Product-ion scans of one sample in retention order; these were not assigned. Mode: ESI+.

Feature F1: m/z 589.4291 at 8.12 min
<pre>
* (589.4309 100%)
* (587.3653 9%)
* (587.5552 6%)
* (586.3484 4%)
* (151.1129 3%)
* (261.1484 2%)
* (249.1118 2%)
* (312.1624 2%)
* (233.1170 2%)
* (531.3932 2%)
* (133.1005 2%)
* (163.0771 2%)
* (519.3326 2%)
* (127.1103 2%)
* (217.1974 2%)
* (107.0841 2%)
* (281.1328 1%)
* (139.0761 1%)
* (545.3010 1%)
* (363.2201 1%)
* (457.2932 1%)
* (153.0891 1%)
* (227.1352 1%)
* (546.3159 1%)
* (558.0237 1%)
* (317.2147 1%)
* (336.1960 1%)
* (559.3226 1%)
</pre>

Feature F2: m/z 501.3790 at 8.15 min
<pre>
* (501.3785 100%)
* (499.3744 11%)
* (293.2092 4%)
* (499.3002 3%)
* (485.3289 2%)
* (498.3679 2%)
* (443.3381 2%)
* (107.0863 2%)
* (233.1134 2%)
* (333.2051 2%)
* (109.1016 1%)
* (123.0424 1%)
* (331.1819 1%)
* (99.0450 1%)
* (363.2242 1%)
* (387.2135 1%)
* (140.0700 1%)
* (249.1460 1%)
* (135.1142 1%)
</pre>

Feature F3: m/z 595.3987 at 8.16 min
<pre>
* (593.4022 100%)
* (551.3365 85%)
* (595.4010 72%)
* (593.3677 58%)
* (97.0266 39%)
* (552.3375 34%)
* (592.3876 26%)
* (375.1435 25%)
* (553.3419 24%)
* (473.2200 14%)
* (140.0731 12%)
* (125.0956 9%)
* (253.1031 8%)
* (165.0930 8%)
* (547.3513 8%)
* (321.1700 7%)
* (554.3453 7%)
* (577.3755 7%)
* (147.1162 7%)
* (289.1796 7%)
* (376.1482 7%)
* (575.3723 7%)
* (119.0847 6%)
* (277.2206 6%)
* (209.1141 6%)
* (470.2767 6%)
* (309.2363 6%)
* (451.2669 6%)
</pre>

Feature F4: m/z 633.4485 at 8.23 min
<pre>
* (633.4510 100%)
* (631.4201 32%)
* (317.1724 26%)
* (630.2482 7%)
* (630.4074 6%)
* (443.3521 5%)
* (333.1670 4%)
* (195.1018 3%)
* (335.1817 3%)
* (318.1805 3%)
* (425.3282 2%)
* (519.3388 2%)
* (323.1973 2%)
* (183.1033 2%)
* (109.1005 2%)
* (151.0761 2%)
* (189.0923 2%)
* (199.1474 2%)
* (163.1484 2%)
* (339.2513 2%)
* (427.3592 2%)
* (575.4179 2%)
* (315.1566 2%)
* (595.4341 2%)
* (631.2439 2%)
* (205.1196 2%)
* (173.0963 2%)
* (334.1704 2%)
</pre>

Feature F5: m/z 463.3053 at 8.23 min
<pre>
* (463.3044 100%)
* (461.2924 26%)
* (461.3233 16%)
* (460.3101 10%)
* (95.0863 8%)
* (133.1018 7%)
* (165.0880 7%)
* (460.8038 6%)
* (159.1157 5%)
* (123.1220 5%)
* (347.2188 5%)
* (135.1169 5%)
* (135.0805 4%)
* (359.2261 4%)
* (195.0978 4%)
* (149.0596 4%)
* (151.1119 4%)
</pre>

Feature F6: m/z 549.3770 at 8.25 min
<pre>
* (549.3780 100%)
* (547.3622 63%)
* (509.2827 19%)
* (546.4079 16%)
* (546.3549 11%)
* (375.1752 5%)
* (510.2872 5%)
* (249.1087 3%)
* (323.1915 3%)
</pre>

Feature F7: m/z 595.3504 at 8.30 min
<pre>
* (595.3483 100%)
* (593.3983 44%)
* (592.3856 38%)
* (593.3337 24%)
* (407.2462 15%)
* (393.2239 14%)
* (592.8878 14%)
* (451.2330 9%)
* (225.1102 8%)
* (109.1018 8%)
* (211.0936 6%)
* (147.1185 5%)
* (319.2348 5%)
* (209.0827 5%)
* (125.0977 5%)
* (143.1131 5%)
* (193.0845 4%)
* (394.2341 4%)
* (109.0652 4%)
* (385.2600 4%)
* (93.0695 4%)
* (449.2141 4%)
* (191.1070 4%)
* (205.1221 4%)
* (215.1447 3%)
* (371.2371 3%)
* (121.1035 3%)
* (161.0938 3%)
</pre>

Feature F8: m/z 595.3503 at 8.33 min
<pre>
* (595.3486 100%)
* (592.3845 44%)
* (593.3848 42%)
* (393.2284 18%)
* (592.8867 15%)
* (109.0999 12%)
* (407.2418 11%)
* (451.2324 9%)
* (133.1014 8%)
* (171.1168 8%)
* (125.0952 7%)
* (225.1120 7%)
* (575.3837 7%)
* (471.2686 7%)
* (227.1239 6%)
* (531.2686 6%)
* (189.1101 6%)
* (367.2180 5%)
* (137.0973 5%)
* (135.0766 5%)
* (153.0898 5%)
* (165.0911 5%)
* (561.8430 5%)
* (161.1369 5%)
* (179.1037 5%)
* (167.1078 5%)
* (531.3168 5%)
* (159.1110 5%)
</pre>

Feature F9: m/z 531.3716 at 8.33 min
<pre>
* (531.3752 100%)
* (529.3509 61%)
* (233.1144 17%)
* (321.2415 8%)
* (261.1477 7%)
* (528.3812 6%)
* (319.2288 5%)
* (234.1159 5%)
* (235.0937 4%)
* (363.2095 4%)
* (191.1082 4%)
* (386.3048 4%)
* (528.3461 4%)
* (415.2422 3%)
* (147.0768 3%)
* (235.1317 3%)
* (431.2381 3%)
* (247.1661 3%)
</pre>

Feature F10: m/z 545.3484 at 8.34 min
<pre>
* (545.3469 100%)
* (543.3311 20%)
* (375.1746 9%)
* (227.1302 8%)
* (507.3104 6%)
* (171.1007 5%)
* (501.2889 5%)
* (319.1176 4%)
* (228.1310 4%)
* (509.2813 4%)
* (417.2612 4%)
* (245.1382 4%)
* (123.0802 4%)
* (335.2198 4%)
* (435.2695 4%)
* (95.0879 4%)
* (267.1229 4%)
* (249.1090 3%)
* (431.2365 3%)
* (277.1806 3%)
* (107.0856 3%)
* (201.1442 3%)
* (355.2833 3%)
* (433.2525 3%)
* (135.0791 3%)
* (233.1146 3%)
* (543.2527 3%)
* (530.3541 3%)
</pre>

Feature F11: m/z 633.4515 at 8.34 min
<pre>
* (633.4540 100%)
* (631.4165 32%)
* (317.1714 14%)
* (630.4082 8%)
* (443.3542 5%)
* (333.1686 5%)
* (630.3649 4%)
* (630.2339 4%)
* (631.2419 4%)
* (444.3652 3%)
* (197.0782 3%)
* (318.1743 2%)
* (339.2548 2%)
* (261.1132 2%)
* (362.2509 2%)
* (613.4146 2%)
* (507.2988 2%)
* (147.1174 2%)
* (508.2053 2%)
* (269.1950 2%)
* (337.2327 2%)
* (283.2017 2%)
* (410.1308 2%)
* (125.1011 2%)
* (209.0822 2%)
* (249.1081 2%)
* (277.1805 2%)
* (615.4240 2%)
</pre>

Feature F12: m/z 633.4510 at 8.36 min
<pre>
* (633.4530 100%)
* (631.4183 38%)
* (317.1753 12%)
* (333.1664 8%)
* (630.4247 7%)
* (353.2313 5%)
* (517.3054 3%)
* (335.2228 3%)
* (613.3409 3%)
* (493.3505 3%)
* (209.0776 3%)
* (315.1518 3%)
* (331.2284 3%)
* (241.1601 3%)
* (349.2011 3%)
* (280.1556 2%)
* (499.3503 2%)
* (159.1159 2%)
* (149.0593 2%)
* (161.0974 2%)
* (258.1562 2%)
* (565.3751 2%)
* (427.3522 2%)
* (273.1969 2%)
* (354.2331 2%)
* (373.2358 2%)
* (207.1000 2%)
* (291.1581 2%)
</pre>

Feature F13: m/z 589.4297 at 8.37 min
<pre>
* (589.4305 100%)
* (587.3859 16%)
* (587.5527 14%)
* (317.1700 4%)
* (586.3721 4%)
* (145.1009 3%)
* (333.2117 3%)
* (119.0849 3%)
* (311.3000 2%)
* (278.2278 2%)
* (265.1411 2%)
* (417.2712 2%)
* (558.0091 2%)
* (449.2159 2%)
* (189.1074 2%)
* (471.2987 2%)
* (554.3662 2%)
* (453.3243 2%)
* (537.3569 2%)
* (163.1473 2%)
</pre>

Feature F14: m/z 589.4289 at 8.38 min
<pre>
* (589.4280 100%)
* (587.5472 21%)
* (587.3676 15%)
* (587.4220 13%)
* (587.3121 4%)
* (586.3472 4%)
* (317.1745 3%)
* (533.3521 3%)
* (409.3428 3%)
* (543.3671 3%)
* (105.0697 3%)
* (201.1149 3%)
* (319.2252 3%)
* (237.1491 2%)
* (531.2653 2%)
* (191.1816 2%)
* (293.1479 2%)
* (391.2121 2%)
* (295.2245 2%)
* (71.0872 2%)
* (473.2890 2%)
* (343.2208 2%)
* (275.1642 2%)
* (551.3319 2%)
</pre>

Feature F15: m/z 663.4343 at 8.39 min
<pre>
* (663.4244 100%)
* (661.4318 71%)
* (660.4175 21%)
* (311.2959 12%)
* (317.1772 11%)
* (333.2021 7%)
* (405.2603 7%)
* (191.1038 7%)
* (545.3436 7%)
* (165.0915 7%)
* (459.2943 6%)
* (522.3088 6%)
* (163.0743 6%)
* (521.3203 6%)
* (579.3423 6%)
* (337.1223 6%)
* (193.1200 5%)
* (121.0967 5%)
* (183.1134 5%)
</pre>

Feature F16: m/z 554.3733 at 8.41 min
<pre>
* (554.3743 100%)
* (551.6349 46%)
* (551.3578 39%)
* (552.3585 18%)
* (552.6410 10%)
* (125.0962 9%)
* (261.1461 6%)
* (181.0890 5%)
* (163.1123 5%)
* (109.0996 4%)
* (227.1299 4%)
* (171.1168 4%)
* (199.1359 4%)
* (239.1610 4%)
* (129.0529 4%)
* (140.0702 4%)
* (552.4414 4%)
* (271.1283 3%)
* (550.6503 3%)
* (195.1018 3%)
* (203.1446 3%)
* (303.1743 3%)
</pre>

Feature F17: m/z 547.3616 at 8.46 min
<pre>
* (547.3615 100%)
* (545.3480 29%)
* (545.4037 24%)
* (544.3366 4%)
* (321.2427 3%)
* (107.0847 2%)
* (401.2312 2%)
* (481.3557 2%)
* (249.1102 2%)
* (403.2447 2%)
* (292.3034 2%)
* (509.3319 2%)
* (153.0932 2%)
* (291.1927 2%)
* (233.1143 2%)
* (313.2708 2%)
* (509.3878 2%)
* (157.0964 1%)
* (151.1115 1%)
* (402.2415 1%)
* (487.3358 1%)
* (387.2341 1%)
* (321.1642 1%)
* (133.1001 1%)
* (141.0451 1%)
* (459.2807 1%)
* (125.0984 1%)
* (333.2382 1%)
</pre>

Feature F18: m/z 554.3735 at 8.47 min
<pre>
* (554.3738 100%)
* (551.6346 36%)
* (551.3696 20%)
* (552.6395 11%)
* (552.3617 6%)
* (155.1079 5%)
* (227.1305 4%)
* (163.1101 3%)
* (353.2643 3%)
* (351.2155 3%)
* (123.1149 3%)
* (349.2386 3%)
* (125.0984 2%)
* (168.1010 2%)
* (550.6299 2%)
* (113.0590 2%)
</pre>

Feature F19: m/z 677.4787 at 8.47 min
<pre>
* (677.4819 100%)
* (675.4420 40%)
* (674.4365 9%)
* (349.2770 7%)
* (166.0884 6%)
* (349.1687 5%)
* (135.0825 4%)
* (209.1180 4%)
* (171.1009 4%)
* (269.1372 4%)
* (193.1210 4%)
* (533.3311 4%)
* (419.2399 4%)
* (195.1023 3%)
* (333.1728 3%)
* (133.1023 3%)
* (197.1104 3%)
* (549.3817 3%)
* (631.4305 3%)
* (123.0424 3%)
* (385.2723 3%)
* (453.3513 3%)
* (125.0946 3%)
* (380.2089 3%)
</pre>

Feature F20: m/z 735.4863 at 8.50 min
<pre>
* (735.4897 100%)
* (733.4617 19%)
* (732.4755 7%)
* (677.4807 2%)
* (731.4550 2%)
* (135.0790 2%)
* (151.1151 2%)
* (577.3409 2%)
* (335.1848 2%)
* (733.3491 2%)
* (118.9734 2%)
* (477.1938 2%)
* (189.1113 2%)
* (423.2196 2%)
* (701.4073 2%)
* (669.4270 2%)
* (377.2646 2%)
* (545.3495 2%)
* (732.3845 2%)
* (475.3433 2%)
</pre>

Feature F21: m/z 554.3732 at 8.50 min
<pre>
* (554.3718 100%)
* (551.6337 35%)
* (551.3705 28%)
* (552.3596 24%)
* (552.6343 15%)
* (197.1869 8%)
* (311.2975 6%)
* (179.1054 5%)
* (412.3202 5%)
* (163.1149 5%)
* (168.1006 5%)
* (123.0816 5%)
* (239.1225 4%)
* (225.1088 4%)
* (550.6293 4%)
* (209.0796 4%)
* (229.1229 4%)
* (287.1949 4%)
* (201.1130 4%)
* (149.0970 4%)
* (255.0784 4%)
* (181.0855 4%)
* (131.0898 4%)
* (233.1603 4%)
* (83.0518 4%)
</pre>

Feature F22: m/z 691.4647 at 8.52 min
<pre>
* (691.4614 100%)
* (689.4442 16%)
* (688.4503 7%)
* (633.4455 4%)
* (688.3996 3%)
* (373.1996 3%)
* (227.1306 2%)
* (631.4127 2%)
* (153.0925 2%)
* (95.0854 2%)
* (689.3356 2%)
* (531.2982 2%)
* (505.3227 2%)
* (163.1104 2%)
* (449.2939 2%)
* (289.1755 2%)
</pre>

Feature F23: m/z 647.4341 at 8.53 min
<pre>
* (647.4370 100%)
* (645.3967 16%)
* (589.4302 4%)
* (644.4188 3%)
* (135.1172 3%)
* (317.1694 2%)
* (529.3405 2%)
* (627.3844 2%)
* (193.1229 2%)
* (149.0969 2%)
* (457.3405 2%)
* (245.1148 1%)
* (590.4475 1%)
* (165.0918 1%)
* (373.2049 1%)
* (438.3476 1%)
* (645.2760 1%)
* (411.3275 1%)
* (423.3237 1%)
* (425.3498 1%)
* (295.2584 1%)
* (180.1033 1%)
* (531.2980 1%)
* (191.1089 1%)
</pre>

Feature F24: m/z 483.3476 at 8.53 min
<pre>
* (483.3458 100%)
* (481.3669 51%)
* (480.3522 7%)
* (125.0956 7%)
* (319.1120 5%)
* (191.1083 5%)
* (135.1158 5%)
* (121.0641 4%)
* (147.1185 4%)
* (467.3310 4%)
* (85.0611 4%)
* (111.0826 4%)
* (205.1944 4%)
* (109.0653 4%)
* (245.1378 4%)
* (147.0808 4%)
</pre>

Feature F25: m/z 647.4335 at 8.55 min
<pre>
* (647.4360 100%)
* (645.4120 20%)
* (644.4228 6%)
* (589.4370 3%)
* (589.3765 3%)
* (349.1616 3%)
* (644.3538 2%)
* (159.1189 2%)
* (237.1643 2%)
* (371.2321 2%)
* (95.0862 2%)
* (403.2406 2%)
* (163.1125 2%)
* (333.2038 2%)
* (107.0877 2%)
* (235.1267 2%)
* (429.2778 2%)
* (545.3356 2%)
* (227.1653 2%)
* (317.2249 2%)
* (335.1805 2%)
* (591.4291 2%)
</pre>

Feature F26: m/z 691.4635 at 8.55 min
<pre>
* (691.4627 100%)
* (689.4473 28%)
* (688.4415 9%)
* (505.3234 6%)
* (687.9453 5%)
* (209.0804 4%)
* (419.2447 3%)
* (237.1072 3%)
* (189.1297 3%)
* (211.0916 3%)
* (197.0798 3%)
* (633.4651 3%)
* (451.2487 3%)
* (383.2970 3%)
* (631.4334 3%)
* (313.2769 3%)
</pre>

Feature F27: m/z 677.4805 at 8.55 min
<pre>
* (677.4808 100%)
* (675.4362 27%)
* (674.4421 6%)
* (674.4024 4%)
* (153.0903 4%)
* (559.3224 3%)
* (200.9546 3%)
* (317.1658 3%)
* (119.0868 3%)
* (227.1273 3%)
* (211.0974 2%)
* (405.2391 2%)
* (621.4485 2%)
* (231.1351 2%)
* (561.3402 2%)
* (187.1084 2%)
* (347.2170 2%)
</pre>

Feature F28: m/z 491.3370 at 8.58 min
<pre>
* (491.3341 100%)
* (489.3192 28%)
* (449.3009 7%)
* (107.0883 7%)
* (149.1328 5%)
* (161.1340 5%)
* (301.2586 5%)
* (149.0942 4%)
* (488.3131 4%)
* (211.0963 4%)
* (153.1300 4%)
</pre>

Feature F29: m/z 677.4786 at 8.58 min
<pre>
* (677.4824 100%)
* (675.4418 38%)
* (674.4287 12%)
* (191.1104 9%)
* (125.0963 7%)
* (357.2820 7%)
* (147.1177 6%)
* (317.1761 5%)
* (477.2892 5%)
* (321.1715 4%)
* (657.3715 4%)
* (345.2409 4%)
* (165.0927 4%)
* (95.0869 4%)
* (189.1260 4%)
* (353.1984 4%)
</pre>

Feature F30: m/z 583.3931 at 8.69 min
<pre>
* (583.3928 100%)
* (581.3804 10%)
* (580.3926 6%)
* (317.1782 4%)
* (133.0940 2%)
* (89.0605 2%)
* (173.1336 2%)
* (125.0965 2%)
* (165.0858 2%)
* (90.9786 2%)
* (315.1564 2%)
* (207.1054 1%)
* (141.0898 1%)
* (255.2316 1%)
</pre>

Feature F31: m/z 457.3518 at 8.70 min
<pre>
* (457.3517 100%)
* (137.0589 5%)
* (123.1160 5%)
* (163.0739 4%)
* (95.0904 3%)
* (333.2378 3%)
</pre>

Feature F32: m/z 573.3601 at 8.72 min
<pre>
* (573.3591 100%)
* (389.2481 10%)
* (571.3605 10%)
* (571.4049 9%)
* (447.2953 9%)
* (215.1271 9%)
* (313.2010 5%)
* (505.3396 5%)
* (448.2928 5%)
* (570.3961 5%)
* (331.2067 4%)
* (571.3240 4%)
* (109.1002 4%)
* (563.3904 4%)
* (135.0804 4%)
* (133.0996 3%)
* (89.0604 3%)
* (533.3314 3%)
</pre>

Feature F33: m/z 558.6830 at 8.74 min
<pre>
* (558.6830 100%)
* (261.1471 14%)
* (117.0907 6%)
* (556.3602 5%)
* (177.1137 4%)
* (555.3654 4%)
* (171.1011 4%)
* (166.0903 3%)
* (425.3277 3%)
* (123.0438 3%)
* (555.4174 3%)
</pre>

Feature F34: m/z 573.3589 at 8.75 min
<pre>
* (573.3551 100%)
* (571.3694 14%)
* (570.4188 8%)
* (163.0765 7%)
* (389.2556 7%)
* (505.3331 6%)
* (109.1031 6%)
* (161.1335 6%)
* (181.0838 6%)
* (227.1310 5%)
* (389.3505 5%)
* (215.1304 5%)
* (207.1009 5%)
* (571.4400 4%)
* (124.0821 4%)
* (80.9468 4%)
* (105.0693 4%)
* (209.0791 4%)
</pre>

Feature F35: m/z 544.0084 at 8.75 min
<pre>
* (544.0062 100%)
* (541.3444 7%)
* (119.0868 5%)
* (97.1025 5%)
* (542.3492 4%)
* (109.1009 4%)
* (95.0902 4%)
* (197.0768 4%)
* (125.0968 4%)
* (542.4099 3%)
* (215.1371 3%)
</pre>

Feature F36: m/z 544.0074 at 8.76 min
<pre>
* (544.0075 100%)
* (144.0759 10%)
* (195.1039 8%)
* (541.3504 6%)
* (542.3310 6%)
* (133.0878 6%)
* (121.1010 6%)
* (119.0850 5%)
* (177.1270 5%)
* (207.1406 5%)
* (264.2366 5%)
* (279.2320 5%)
* (177.0886 5%)
* (142.9404 4%)
* (351.2177 4%)
</pre>

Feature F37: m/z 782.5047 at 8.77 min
<pre>
* (782.5010 100%)
* (779.4913 4%)
* (355.2644 3%)
* (780.5266 2%)
* (166.0914 2%)
* (89.0614 2%)
* (357.2788 1%)
* (144.0762 1%)
* (177.1095 1%)
* (779.4030 1%)
</pre>

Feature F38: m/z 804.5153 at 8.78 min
<pre>
* (804.5151 100%)
* (801.5308 9%)
* (802.5505 3%)
* (738.4769 3%)
* (133.0890 3%)
* (802.5116 3%)
</pre>

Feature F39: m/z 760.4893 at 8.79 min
<pre>
* (760.4880 100%)
* (177.1122 2%)
* (757.4767 2%)
* (758.4931 2%)
* (133.0855 2%)
* (166.0870 1%)
* (188.1073 1%)
* (173.0941 1%)
* (745.4374 1%)
* (144.0791 1%)
* (333.1915 1%)
* (758.4293 1%)
* (377.2177 1%)
</pre>

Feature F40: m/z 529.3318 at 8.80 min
<pre>
* (529.3335 100%)
* (321.2408 31%)
* (527.3324 20%)
* (233.1148 17%)
* (89.0611 7%)
* (322.2426 6%)
* (165.0918 6%)
* (147.1168 5%)
* (177.1126 5%)
</pre>

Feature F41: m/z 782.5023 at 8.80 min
<pre>
* (782.5012 100%)
* (779.5460 12%)
* (780.5605 9%)
* (716.9559 4%)
* (716.4599 4%)
* (738.9879 3%)
* (779.4524 3%)
* (355.2665 3%)
* (780.4514 3%)
* (177.1123 2%)
* (89.0582 2%)
* (356.2687 2%)
* (485.3712 2%)
* (357.2920 2%)
* (739.4796 2%)
* (779.3855 2%)
* (293.1931 2%)
* (467.3474 2%)
* (739.9833 2%)
</pre>

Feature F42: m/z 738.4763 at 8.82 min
<pre>
* (738.4761 100%)
* (735.5237 2%)
* (736.5000 2%)
* (735.4738 2%)
* (133.0846 2%)
* (177.1115 1%)
* (377.2173 1%)
* (80.0557 1%)
* (333.1907 1%)
* (735.9689 1%)
* (188.1024 1%)
</pre>

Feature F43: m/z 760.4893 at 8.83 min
<pre>
* (760.4882 100%)
* (694.9537 5%)
* (758.4832 4%)
* (694.4503 3%)
* (89.0610 3%)
* (757.4247 3%)
* (757.4722 3%)
* (485.3578 3%)
* (757.5297 3%)
* (695.4396 2%)
* (133.0876 2%)
* (716.4537 2%)
* (716.9583 2%)
* (210.1172 1%)
* (702.4280 1%)
</pre>

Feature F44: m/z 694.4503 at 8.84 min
<pre>
* (694.4492 100%)
* (177.1126 1%)
* (691.4810 1%)
* (133.0871 1%)
* (691.4362 1%)
* (692.4553 1%)
* (89.0623 1%)
</pre>

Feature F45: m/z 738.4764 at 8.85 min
<pre>
* (738.4761 100%)
* (735.5252 19%)
* (736.5273 9%)
* (672.4357 6%)
* (672.9387 4%)
* (673.4389 2%)
* (694.4479 1%)
* (245.1375 1%)
* (702.4299 1%)
* (301.2185 1%)
* (701.4435 1%)
* (121.1023 1%)
* (701.9647 1%)
* (356.1926 1%)
* (137.1317 1%)
* (281.2153 1%)
* (179.1019 1%)
</pre>

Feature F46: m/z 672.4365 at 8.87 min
<pre>
* (672.4355 100%)
* (133.0860 1%)
* (669.4225 1%)
* (670.4290 1%)
</pre>

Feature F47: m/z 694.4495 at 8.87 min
<pre>
* (694.4502 100%)
* (691.4972 9%)
* (692.5002 4%)
* (133.0855 1%)
* (89.0597 1%)
* (650.4267 1%)
* (377.2141 1%)
</pre>

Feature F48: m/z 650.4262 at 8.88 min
<pre>
* (650.4227 100%)
* (647.4583 2%)
* (647.4288 2%)
* (648.4226 2%)
* (133.0857 1%)
* (89.0595 1%)
* (648.4721 1%)
* (166.0901 1%)
</pre>

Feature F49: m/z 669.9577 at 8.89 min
<pre>
* (667.4500 100%)
* (668.4085 79%)
* (311.2936 47%)
* (144.0762 46%)
* (133.0851 42%)
* (312.3023 23%)
* (166.0897 22%)
* (97.1023 18%)
* (95.0852 18%)
* (666.4336 17%)
* (117.0886 16%)
* (419.2179 15%)
* (283.2633 14%)
* (427.3590 14%)
* (283.1714 13%)
* (667.6328 13%)
* (107.0859 13%)
* (377.2285 13%)
</pre>

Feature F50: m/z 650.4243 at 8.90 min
<pre>
* (650.4229 100%)
* (647.4709 4%)
* (648.4714 2%)
* (648.4261 2%)
* (647.4124 2%)
* (133.0862 1%)
* (89.0608 1%)
* (177.1114 1%)
</pre>

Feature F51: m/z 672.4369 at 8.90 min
<pre>
* (672.4360 100%)
* (133.0864 1%)
* (669.4237 1%)
* (89.0605 1%)
* (670.4325 1%)
* (167.1081 1%)
</pre>

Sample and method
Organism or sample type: Homo sapiens
Mass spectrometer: maXis
Study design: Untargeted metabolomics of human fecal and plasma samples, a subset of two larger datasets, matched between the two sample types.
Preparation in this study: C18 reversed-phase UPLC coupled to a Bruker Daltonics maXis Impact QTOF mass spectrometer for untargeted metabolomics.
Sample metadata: method: C18 RP-UPLC, Bruker maXis Impact
Study: ONR Fecal match - ONR Plasma match
